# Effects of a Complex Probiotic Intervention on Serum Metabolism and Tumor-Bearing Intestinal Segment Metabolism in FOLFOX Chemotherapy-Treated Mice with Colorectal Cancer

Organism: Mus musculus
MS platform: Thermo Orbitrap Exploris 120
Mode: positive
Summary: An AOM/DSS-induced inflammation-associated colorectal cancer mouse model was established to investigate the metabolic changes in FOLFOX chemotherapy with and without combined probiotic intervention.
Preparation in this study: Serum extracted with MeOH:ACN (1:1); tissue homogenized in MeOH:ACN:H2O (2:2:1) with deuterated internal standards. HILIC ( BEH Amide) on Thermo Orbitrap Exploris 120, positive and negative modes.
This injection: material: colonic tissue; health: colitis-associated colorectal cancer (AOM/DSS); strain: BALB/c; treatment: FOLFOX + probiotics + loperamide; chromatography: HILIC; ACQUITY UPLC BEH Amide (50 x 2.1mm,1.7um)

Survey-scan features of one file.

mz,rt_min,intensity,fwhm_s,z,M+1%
979.603,1.82,4.9e5,3,-,-
498.288,1.82,4.8e5,3,-,-
749.616,1.82,4.3e5,5,-,-
1013.692,1.82,4.0e5,3,-,-
89.034,1.82,2.7e5,20,-,-
876.554,1.84,2.0e6,4,1,67
450.298,1.84,1.7e6,4,1,24
484.279,1.84,1.1e6,3,-,-
594.483,1.84,1.0e6,3,-,-
516.300,1.84,8.5e5,4,-,-
953.588,1.84,8.2e5,3,-,-
596.369,1.84,7.6e5,4,-,-
745.586,1.84,6.6e5,4,-,-
939.582,1.84,5.5e5,3,-,-
500.252,1.84,5.0e5,4,-,-
99.091,1.84,4.4e5,9,-,-
492.309,1.84,4.2e5,3,-,-
474.294,1.84,4.0e5,5,-,-
184.078,1.84,3.2e5,9,-,-
86.096,1.84,3.1e5,11,-,-
505.311,1.84,2.5e5,3,-,-
564.401,1.85,2.7e6,5,1,30
987.676,1.85,2.4e6,4,1,59
836.543,1.85,2.3e6,4,1,49
592.469,1.85,2.1e6,5,1,42
899.587,1.85,1.1e6,3,-,-
747.602,1.85,7.0e5,5,-,-
175.119,1.85,3.2e5,13,-,-
812.542,1.86,2.9e6,3,1,49
566.453,1.86,2.3e6,4,1,32
588.343,1.86,1.8e6,3,1,37
717.554,1.86,1.5e6,5,1,44
152.070,1.86,1.1e6,5,-,-
560.368,1.86,1.1e6,3,-,-
602.350,1.86,6.7e5,4,-,-
751.461,1.86,5.9e5,3,-,-
576.341,1.86,5.4e5,3,-,-
590.454,1.86,5.0e5,3,-,-
1071.732,1.87,2.9e6,3,1,51
959.644,1.87,2.7e6,3,1,57
424.282,1.87,2.3e6,4,-,-
535.353,1.87,1.4e6,3,-,-
878.570,1.87,1.4e6,3,1,56
1061.746,1.87,1.2e6,3,-,-
880.589,1.87,1.2e6,3,-,-
558.356,1.87,9.5e5,3,-,-
650.460,1.87,9.0e5,7,-,-
586.328,1.87,8.2e5,3,-,-
622.341,1.87,4.2e5,3,-,-
131.217,1.87,4.0e5,3,-,-
80.177,1.87,3.0e5,3,-,-
1069.716,1.88,2.0e6,3,1,77
564.439,1.88,1.9e6,4,-,-
1057.714,1.88,1.7e6,3,-,-
534.354,1.88,1.6e6,4,-,-
1067.702,1.88,1.3e6,3,1,73
116.416,1.88,1.2e6,3,-,-
706.378,1.88,1.1e6,3,-,-
1059.732,1.88,1.1e6,3,-,-
131.094,1.88,1.0e6,5,-,-
470.383,1.88,9.2e5,3,-,-
116.192,1.88,8.8e5,3,-,-
606.364,1.88,8.4e5,3,-,-
116.527,1.88,7.1e5,3,-,-
116.303,1.88,5.3e5,3,-,-
131.091,1.88,3.7e5,4,-,-
130.840,1.88,3.5e5,3,-,-
1033.717,1.89,2.5e6,3,1,65
1031.698,1.89,2.4e6,3,-,-
410.265,1.89,2.0e6,4,-,-
580.408,1.89,1.5e6,3,-,-
353.232,1.89,1.1e6,7,1,31
933.627,1.89,1.1e6,7,-,-
1041.684,1.90,2.7e6,4,1,63
532.337,1.90,1.4e6,4,-,-
113.301,1.90,8.6e5,3,-,-
227.139,1.90,7.8e5,5,-,-
130.590,1.90,7.3e5,4,-,-
237.123,1.91,2.1e6,3,-,-
536.408,1.91,1.9e6,3,1,34
548.314,1.91,1.4e6,4,-,-
138.043,1.91,1.3e6,8,-,-
1039.668,1.91,8.6e5,3,-,-
554.360,1.91,8.4e5,3,-,-
444.369,1.92,3.0e6,4,-,-
1001.651,1.92,2.6e6,3,1,82
764.421,1.92,2.3e6,3,-,-
295.165,1.92,7.3e5,5,-,-
83.379,1.92,4.7e5,3,-,-
110.298,1.93,2.3e6,3,-,-
124.086,1.93,2.0e6,4,-,-
507.324,1.93,1.9e6,3,-,-
1013.654,1.93,1.8e6,3,-,-
496.630,1.93,1.7e6,4,-,-
999.636,1.93,1.5e6,3,1,57
786.402,1.93,1.5e6,4,1,35
124.210,1.93,1.3e6,3,-,-
532.374,1.93,1.0e6,3,-,-
124.083,1.93,5.9e5,3,-,-
302.206,1.93,5.7e5,3,-,-
124.337,1.93,5.5e5,3,-,-
973.624,1.95,2.1e6,3,1,54
148.075,1.95,1.5e6,7,-,-
574.316,1.95,9.1e5,3,-,-
772.386,1.95,8.3e5,3,-,-
341.305,1.95,7.1e5,3,-,-
622.431,1.95,7.1e5,5,-,-
997.624,1.95,5.8e5,4,-,-
705.443,1.95,5.3e5,3,-,-
516.305,1.96,3.0e6,3,1,30
267.134,1.96,2.8e6,3,-,-
440.337,1.96,2.8e6,3,1,28
520.281,1.96,2.7e6,3,1,31
959.606,1.96,2.6e6,3,1,40
530.358,1.96,2.5e6,4,1,39
532.279,1.96,2.4e6,3,1,26
492.309,1.96,2.1e6,4,-,-
546.331,1.96,1.7e6,3,1,46
382.331,1.96,1.2e6,4,-,-
770.370,1.96,6.4e5,3,-,-
957.590,1.96,5.1e5,3,-,-
933.590,1.97,2.8e6,3,1,55
935.605,1.97,2.3e6,3,-,-
377.145,1.97,1.9e6,3,1,25
165.102,1.97,1.5e6,7,-,-
285.082,1.97,1.3e6,3,-,-
485.235,1.97,1.3e6,3,-,-
138.054,1.97,1.1e6,5,-,-
746.372,1.97,9.3e5,2,-,-
947.605,1.97,8.7e5,3,-,-
332.096,1.97,7.2e5,9,-,-
153.040,1.97,5.5e5,5,-,-
362.207,1.97,4.4e5,5,-,-
264.107,1.97,4.3e5,7,-,-
812.542,1.97,2.9e5,4,-,-
814.686,1.97,2.3e5,3,-,-
907.577,1.98,2.9e6,2,-,-
414.321,1.98,2.0e6,3,1,30
395.290,1.98,2.0e6,3,1,19
349.096,1.98,1.6e6,3,-,-
170.117,1.98,8.5e5,5,-,-
188.128,1.98,7.9e5,6,-,-
783.572,1.98,7.8e5,4,-,-
624.459,1.98,6.9e5,3,-,-
931.575,1.98,6.8e5,3,-,-
560.337,1.98,6.4e5,2,-,-
313.273,1.98,6.2e5,3,-,-
492.344,1.98,6.2e5,3,-,-
500.274,1.98,6.1e5,3,-,-
744.355,1.98,6.1e5,3,-,-
540.365,1.98,5.9e5,3,-,-
285.071,1.98,5.8e5,3,-,-
788.613,1.98,5.7e5,5,-,-
166.122,1.98,5.6e5,4,-,-
381.311,1.98,5.5e5,4,-,-
734.568,1.98,5.3e5,5,1,45
806.568,1.98,4.9e5,2,-,-
808.584,1.98,4.8e5,4,-,-
516.248,1.98,4.8e5,3,-,-
785.588,1.98,4.0e5,3,-,-
732.554,1.98,3.4e5,5,-,-
812.613,1.98,3.4e5,3,-,-
212.091,1.98,3.0e5,3,-,-
492.248,1.99,3.1e6,3,1,24
490.290,1.99,2.9e6,3,1,21
379.295,1.99,2.5e6,3,1,27
506.264,1.99,2.0e6,3,-,-
734.409,1.99,1.4e6,3,1,30
584.371,1.99,1.3e6,3,1,28
919.614,1.99,1.2e6,3,1,52
436.282,1.99,1.2e6,3,-,-
297.144,1.99,1.1e6,3,-,-
120.102,1.99,9.0e5,12,-,-
319.126,1.99,5.2e5,2,-,-
720.358,1.99,4.2e5,3,-,-
210.110,1.99,3.4e5,4,-,-
563.330,1.99,3.1e5,3,-,-
103.131,1.99,3.0e5,15,-,-
488.311,2.00,1.9e6,3,1,24
502.326,2.00,1.1e6,3,-,-
504.285,2.00,1.1e6,3,1,31
128.143,2.00,9.9e5,15,-,-
412.305,2.00,8.5e5,3,-,-
490.326,2.00,7.3e5,3,-,-
474.259,2.00,6.8e5,3,-,-
380.131,2.00,6.1e5,6,-,-
288.216,2.00,5.0e5,3,-,-
327.141,2.00,4.2e5,11,-,-
174.102,2.00,4.2e5,2,-,-
332.164,2.00,3.8e5,6,-,-
506.301,2.00,3.8e5,3,-,-
130.159,2.00,3.0e5,24,-,-
174.112,2.00,2.8e5,9,-,-
382.147,2.00,2.5e5,7,-,-
315.166,2.00,2.4e5,5,-,-
183.061,2.00,2.3e5,5,-,-
174.098,2.01,8.7e5,3,-,-
314.146,2.01,8.0e5,10,-,-
212.054,2.01,6.5e5,5,-,-
113.071,2.01,4.8e5,26,-,-
486.295,2.01,3.2e5,3,-,-
158.012,2.01,3.1e5,8,-,-
357.117,2.01,3.1e5,3,-,-
462.295,2.02,2.1e6,3,1,25
127.098,2.02,1.8e6,6,-,-
196.080,2.02,1.7e6,4,-,-
386.290,2.02,1.1e6,3,1,22
478.269,2.02,1.1e6,3,-,-
289.150,2.02,8.7e5,4,-,-
426.261,2.02,7.8e5,3,-,-
476.311,2.02,7.2e5,4,-,-
708.394,2.02,7.1e5,3,-,-
402.205,2.02,4.5e5,5,-,-
142.035,2.02,4.1e5,7,-,-
199.001,2.02,3.9e5,9,-,-
492.284,2.02,3.7e5,3,-,-
184.108,2.02,2.8e5,17,-,-
111.091,2.02,2.5e5,30,-,-
388.306,2.03,2.4e6,3,1,23
198.062,2.03,1.4e6,4,-,-
162.066,2.03,3.6e5,20,-,-
376.047,2.03,3.5e5,10,-,-
168.077,2.03,3.1e5,5,-,-
199.999,2.03,3.0e5,7,-,-
184.144,2.03,2.4e5,13,-,-
181.133,2.03,2.3e5,28,-,-
384.274,2.04,5.2e5,3,-,-
426.298,2.04,4.4e5,3,-,-
217.118,2.04,3.2e5,4,-,-
186.112,2.04,3.2e5,5,-,-
317.211,2.04,2.7e5,7,-,-
104.992,2.04,2.4e5,5,-,-
256.129,2.04,2.2e5,25,-,-
258.108,2.06,4.3e5,3,-,-
172.083,2.06,4.0e5,5,-,-
392.021,2.06,4.0e5,10,-,-
302.207,2.06,3.9e5,3,-,-
332.218,2.07,7.3e5,7,1,17
412.282,2.07,5.1e5,3,-,-
171.091,2.07,4.2e5,18,-,-
102.102,2.07,4.1e5,2,-,-
385.343,2.08,1.5e6,3,1,23
107.049,2.08,7.0e5,22,-,-
387.359,2.08,6.5e5,3,-,-
562.349,2.08,3.7e5,3,-,-
120.055,2.09,1.6e6,22,-,-
790.560,2.09,5.3e5,3,-,-
344.243,2.09,2.6e5,3,-,-
541.339,2.09,2.5e5,3,-,-
383.327,2.10,2.9e6,3,1,23
758.570,2.10,2.5e6,3,1,47
782.570,2.10,2.4e6,3,1,51
274.201,2.10,1.8e6,3,-,-
114.066,2.10,1.7e6,34,-,-
810.601,2.10,1.6e6,3,1,51
786.601,2.10,1.6e6,3,1,46
784.584,2.10,1.5e6,3,1,44
426.321,2.10,1.4e6,4,1,26
393.225,2.10,9.7e5,7,-,-
808.585,2.10,8.7e5,3,-,-
806.570,2.10,7.9e5,3,-,-
310.174,2.10,6.3e5,3,-,-
326.148,2.10,5.3e5,3,-,-
88.087,2.10,5.2e5,8,-,-
409.199,2.10,4.6e5,3,-,-
732.554,2.10,4.2e5,3,-,-
539.323,2.10,3.9e5,3,-,-
834.602,2.10,3.8e5,3,-,-
365.316,2.10,3.7e5,3,-,-
273.048,2.10,3.6e5,4,-,-
123.055,2.10,3.2e5,11,-,-
174.038,2.10,3.0e5,3,-,-
199.108,2.10,3.0e5,13,-,-
345.177,2.10,2.8e5,7,-,-
367.159,2.10,2.8e5,5,-,-
457.204,2.10,2.7e5,3,-,-
81.045,2.10,2.4e5,21,-,-
125.071,2.10,2.2e5,23,-,-
108.055,2.11,2.5e6,17,1,5
349.096,2.11,2.2e6,3,1,16
281.149,2.11,2.0e6,3,1,14
152.057,2.11,1.7e6,5,-,-
360.274,2.11,9.9e5,3,-,-
316.309,2.11,5.9e5,2,-,-
358.259,2.11,4.1e5,3,-,-
335.222,2.11,4.0e5,8,-,-
70.029,2.11,3.6e5,18,-,-
146.092,2.11,3.3e5,7,-,-
316.042,2.11,2.8e5,18,-,-
298.114,2.11,2.8e5,3,-,-
190.012,2.11,2.3e5,4,-,-
267.134,2.12,3.0e6,3,1,14
342.239,2.12,9.0e5,5,1,19
293.059,2.12,7.6e5,4,-,-
283.090,2.12,7.3e5,3,-,-
261.108,2.12,6.3e5,3,-,-
299.064,2.12,6.0e5,3,-,-
97.040,2.12,4.9e5,13,-,-
113.046,2.12,4.9e5,20,-,-
148.039,2.12,4.3e5,21,-,-
88.050,2.12,3.9e5,29,-,-
110.071,2.12,3.7e5,24,-,-
306.166,2.12,3.6e5,3,-,-
87.055,2.12,3.2e5,23,-,-
148.060,2.12,3.1e5,3,-,-
177.066,2.12,3.0e5,20,-,-
538.351,2.12,2.8e5,4,-,-
306.145,2.12,2.8e5,3,-,-
131.081,2.12,2.2e5,20,-,-
381.311,2.13,1.2e6,3,1,24
163.050,2.13,1.1e6,29,1,8
165.066,2.13,7.5e5,30,-,-
498.319,2.13,6.7e5,3,-,-
99.055,2.13,4.4e5,32,-,-
129.066,2.13,4.3e5,29,-,-
168.065,2.13,4.0e5,16,-,-
268.104,2.13,3.7e5,11,-,-
150.055,2.13,3.4e5,10,-,-
115.086,2.13,2.7e5,22,-,-
315.081,2.13,2.7e5,5,-,-
103.061,2.13,2.6e5,3,-,-
362.207,2.13,2.5e5,5,-,-
261.127,2.13,2.5e5,3,-,-
164.082,2.13,2.2e5,22,-,-
107.967,2.15,6.1e5,18,-,-
200.128,2.15,4.9e5,13,-,-
123.941,2.15,4.5e5,17,-,-
359.327,2.15,4.4e5,3,-,-
139.915,2.15,3.3e5,17,-,-
74.060,2.15,2.8e5,30,-,-
198.094,2.15,2.2e5,3,-,-
191.048,2.16,6.4e5,3,-,-
275.124,2.16,5.5e5,3,-,-
194.154,2.16,4.8e5,3,-,-
272.185,2.16,4.5e5,3,-,-
291.097,2.16,4.4e5,5,-,-
340.137,2.16,2.5e5,3,-,-
158.154,2.17,6.9e5,6,-,-
230.138,2.17,4.7e5,16,-,-
88.076,2.17,3.3e5,15,-,-
302.171,2.18,3.9e5,3,-,-
345.144,2.18,3.7e5,3,1,26
156.132,2.18,3.4e5,25,-,-
258.054,2.18,2.6e5,9,-,-
237.123,2.19,8.9e5,4,1,12
330.227,2.19,6.8e5,3,-,-
120.080,2.19,6.6e5,4,-,-
360.228,2.19,3.6e5,3,-,-
534.155,2.19,2.9e5,4,-,-
329.182,2.19,2.9e5,10,-,-
526.387,2.19,2.4e5,5,-,-
326.083,2.19,2.2e5,3,-,-
512.174,2.20,1.6e6,4,1,30
509.160,2.20,1.3e6,3,1,29
171.149,2.20,7.7e5,79,-,-
367.026,2.20,5.6e5,5,-,-
357.152,2.20,4.9e5,5,-,-
351.052,2.20,4.6e5,5,-,-
458.348,2.20,4.5e5,4,1,30
525.134,2.20,3.5e5,3,1,45
126.102,2.20,3.4e5,32,-,-
101.107,2.20,3.2e5,22,-,-
377.280,2.20,3.2e5,3,-,-
150.077,2.21,1.6e6,4,1,7
180.102,2.21,1.3e6,24,1,9
161.071,2.21,3.7e5,32,-,-
318.202,2.21,3.4e5,5,-,-
179.118,2.21,2.7e5,32,-,-
209.128,2.21,2.6e5,6,-,-
340.248,2.21,2.4e5,3,-,-
83.060,2.23,2.3e6,33,-,-
402.285,2.23,1.4e6,3,1,25
332.243,2.23,1.1e6,3,-,-
190.144,2.23,9.1e5,3,-,-
177.102,2.23,8.2e5,27,1,11
493.281,2.23,6.7e5,3,-,-
144.065,2.23,4.0e5,5,-,-
149.071,2.23,3.5e5,30,-,-
135.066,2.23,2.7e5,10,-,-
196.144,2.23,2.5e5,13,-,-
88.087,2.24,2.3e6,3,-,-
102.066,2.24,1.6e6,11,-,-
176.139,2.24,6.8e5,23,-,-
144.138,2.24,5.7e5,28,-,-
173.139,2.24,3.2e5,17,-,-
125.082,2.24,2.9e5,26,-,-
122.081,2.25,8.0e5,30,-,-
253.154,2.25,6.9e5,3,-,-
221.095,2.25,6.1e5,4,-,-
100.112,2.25,3.0e5,7,-,-
498.356,2.25,2.9e5,3,-,-
258.170,2.26,6.4e5,3,-,-
230.175,2.26,5.0e5,3,-,-
289.141,2.26,2.9e5,5,-,-
346.259,2.26,2.5e5,3,-,-
129.102,2.27,1.0e6,5,-,-
141.113,2.27,6.0e5,20,-,-
112.062,2.27,5.1e5,24,-,-
128.107,2.27,5.0e5,3,-,-
332.181,2.27,2.5e5,8,-,-
